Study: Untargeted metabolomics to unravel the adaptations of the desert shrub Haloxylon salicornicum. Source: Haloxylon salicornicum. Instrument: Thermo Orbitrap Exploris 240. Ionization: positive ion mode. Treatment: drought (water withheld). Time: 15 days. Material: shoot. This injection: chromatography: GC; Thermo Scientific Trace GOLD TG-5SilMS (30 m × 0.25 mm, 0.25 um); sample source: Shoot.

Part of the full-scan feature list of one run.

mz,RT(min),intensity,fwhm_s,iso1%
73.047,6.08,1.3e9,1,-
77.022,6.08,1.3e8,1,-
45.016,6.09,1.1e8,1,-
59.031,6.09,8.1e7,1,-
77.022,6.10,2.0e8,1,-
73.047,6.10,2.1e9,1,3
59.031,6.10,9.5e7,0,-
59.031,6.10,9.7e7,1,-
75.044,6.10,7.8e7,0,-
45.016,6.10,1.3e8,1,2
45.016,6.11,1.3e8,0,-
74.046,6.11,1.1e8,3,-
116.053,6.12,1.7e8,3,-
73.047,6.12,2.2e9,1,-
91.057,6.12,3.3e8,3,-
149.045,6.12,2.7e8,3,-
75.026,6.12,2.7e8,3,2
59.031,6.12,9.9e7,1,-
147.066,6.12,7.9e7,3,-
258.095,6.12,4.5e8,3,-
130.105,6.14,1.3e8,1,5
45.016,6.26,8.2e7,0,-
45.016,6.27,1.5e8,1,-
75.026,6.27,9.0e7,1,-
45.016,6.28,1.8e8,0,-
73.047,6.28,1.5e9,2,0
75.026,6.28,8.9e7,1,-
61.011,6.28,8.9e7,1,-
73.047,6.30,1.3e9,1,-
61.011,6.31,8.9e7,1,1
75.026,6.31,7.5e7,1,-
43.000,6.31,7.7e7,1,-
73.047,6.31,1.4e9,1,-
45.016,6.31,2.1e8,1,-
75.026,6.32,7.7e7,1,-
45.016,6.32,2.4e8,1,-
73.047,6.33,1.6e9,1,-
43.000,6.33,8.5e7,1,-
73.047,6.33,1.7e9,0,-
43.000,6.33,8.9e7,0,-
75.026,6.34,8.3e7,2,-
43.000,6.34,8.9e7,1,-
73.047,6.34,1.7e9,0,-
45.016,6.35,2.8e8,1,-
73.047,6.36,1.8e9,1,-
45.016,6.36,3.0e8,1,-
151.042,6.36,1.6e8,9,-
91.057,6.36,8.6e7,9,-
43.000,6.36,1.0e8,1,-
45.016,6.37,3.2e8,1,-
59.031,6.37,7.5e7,1,-
150.044,6.37,2.2e8,9,-
73.047,6.38,1.8e9,1,-
75.026,6.38,8.5e7,1,-
61.011,6.38,1.4e8,3,1
75.026,6.39,8.5e7,1,-
73.047,6.39,1.8e9,0,-
74.046,6.39,9.6e7,9,-
59.031,6.40,7.7e7,0,3
167.055,6.40,2.0e8,9,-
73.047,6.40,1.8e9,1,-
149.045,6.40,2.4e9,9,-
147.066,6.40,6.8e8,9,-
43.000,6.40,1.2e8,2,2
45.016,6.40,3.5e8,2,-
151.024,6.40,1.7e8,8,-
59.031,6.40,8.0e7,1,-
73.047,6.44,3.3e8,0,-
73.047,6.46,6.2e8,1,-
151.042,6.46,7.9e7,2,-
133.050,6.46,9.2e7,2,-
59.031,6.46,1.3e8,2,2
45.016,6.46,9.0e7,2,-
149.045,6.47,1.2e9,2,-
73.047,6.47,7.4e8,1,3
147.066,6.47,3.2e8,2,-
75.026,6.47,1.9e8,2,2
150.044,6.47,9.9e7,2,7
167.055,6.47,9.2e7,2,-
75.026,6.69,7.5e7,1,-
45.016,6.70,8.6e7,1,-
73.047,6.70,7.3e8,1,-
73.047,6.71,8.2e8,0,-
151.042,6.71,2.2e8,3,2
75.026,6.71,1.1e8,1,2
150.044,6.71,2.8e8,3,7
167.055,6.71,2.7e8,3,-
61.011,6.71,9.2e7,1,-
148.065,6.71,7.7e7,3,10
73.047,6.73,6.7e8,0,-
149.045,6.74,3.2e9,3,-
147.066,6.74,9.6e8,3,-
73.047,6.74,8.6e8,0,3
45.016,6.74,1.2e8,2,-
61.011,6.74,9.6e7,0,-
75.026,6.74,1.3e8,1,-
73.047,6.77,1.1e8,0,-
73.047,6.78,1.2e8,0,-
73.047,6.81,3.5e8,1,0
266.999,6.81,8.3e7,1,-
299.062,6.81,2.9e8,1,26
281.051,6.81,2.7e8,1,25
163.061,6.91,2.3e8,1,-
73.047,6.91,2.0e8,2,3
195.006,6.91,9.5e7,1,-
211.001,6.91,8.6e7,1,-
241.048,6.91,1.0e9,1,14
153.003,6.91,9.2e7,1,-
151.024,6.91,1.3e8,1,-
211.037,6.91,9.7e7,1,-
70.065,6.95,8.5e7,0,7
70.065,6.97,2.6e8,5,-
75.026,6.98,9.1e7,7,-
73.047,6.99,1.4e8,1,-
73.047,7.00,1.5e8,1,0
70.065,7.07,9.7e7,4,-
73.047,7.12,1.1e8,1,3
73.047,7.19,8.2e7,1,3
149.045,7.20,1.7e8,2,-
73.047,7.28,1.8e8,0,-
73.047,7.29,3.5e8,1,3
75.026,7.29,1.5e8,1,2
150.044,7.29,8.3e7,1,7
149.045,7.29,9.1e8,1,-
147.066,7.29,2.8e8,1,-
167.055,7.29,7.8e7,1,-
73.047,7.29,3.3e8,1,0
57.070,7.30,1.1e8,1,4
57.070,7.31,8.8e7,0,-
73.047,7.50,3.1e8,1,3
149.045,7.50,8.1e7,2,-
149.045,7.64,1.1e8,1,-
73.047,7.65,7.4e7,2,3
73.047,7.76,3.0e8,2,3
75.026,7.76,9.4e7,2,2
149.045,7.76,2.6e8,2,-
149.045,7.96,1.5e8,1,-
73.047,7.96,1.3e8,1,3
116.053,8.05,1.2e8,2,3
73.047,8.05,9.2e7,2,3
73.047,8.14,2.1e8,1,0
73.047,8.15,2.8e8,0,-
149.045,8.15,1.6e8,2,-
59.031,8.15,8.9e7,1,2
73.047,8.16,3.2e8,0,3
174.113,8.16,4.0e8,1,-
45.016,8.20,9.4e7,1,-
314.095,8.20,7.5e7,6,24
300.072,8.25,4.3e8,6,-
45.016,8.25,1.8e8,1,-
61.011,8.25,7.5e7,1,2
73.047,8.26,9.6e8,3,-
45.016,8.26,1.8e8,0,-
283.040,8.26,1.7e8,6,-
299.071,8.26,1.9e9,6,-
301.069,8.26,2.2e8,6,-
209.012,8.26,9.3e7,6,-
61.011,8.27,7.8e7,1,-
225.053,8.27,1.6e8,5,-
45.016,8.27,2.0e8,1,-
151.034,8.28,8.3e7,5,-
211.001,8.28,1.5e8,6,-
45.016,8.29,2.0e8,1,1
61.011,8.29,8.4e7,1,2
61.011,8.29,7.8e7,1,-
75.026,8.30,9.9e7,1,-
149.045,8.30,1.8e9,1,-
73.047,8.30,1.7e9,3,3
147.066,8.30,4.7e8,1,-
117.037,8.30,4.3e8,1,3
151.024,8.30,2.6e8,6,-
89.042,8.30,2.4e8,1,3
59.031,8.30,1.6e8,1,-
150.044,8.30,1.5e8,1,7
75.026,8.30,1.4e8,1,2
45.016,8.30,1.3e8,0,-
151.042,8.30,1.1e8,1,-
133.014,8.30,9.9e7,7,-
91.057,8.30,8.7e7,5,3
74.046,8.30,8.6e7,5,3
191.092,8.30,7.8e7,1,-
167.056,8.30,1.5e8,1,-
205.108,8.30,1.4e8,1,15
158.136,8.54,6.6e8,1,7
73.047,8.54,6.3e8,1,3
149.045,8.54,1.8e8,1,-
143.108,8.59,1.9e8,2,-
144.102,8.59,1.1e8,2,9
74.046,8.59,1.0e8,2,4
61.011,8.59,7.6e7,2,-
75.044,8.59,7.4e7,1,4
45.016,8.59,1.5e8,2,1
216.124,8.60,1.5e8,2,-
142.105,8.60,3.4e9,2,-
73.047,8.60,2.1e9,2,-
149.045,8.60,4.7e8,2,-
147.066,8.60,1.2e8,2,-
91.057,8.60,1.2e8,2,-
61.011,8.60,7.4e7,1,-
75.026,8.60,1.5e8,2,-
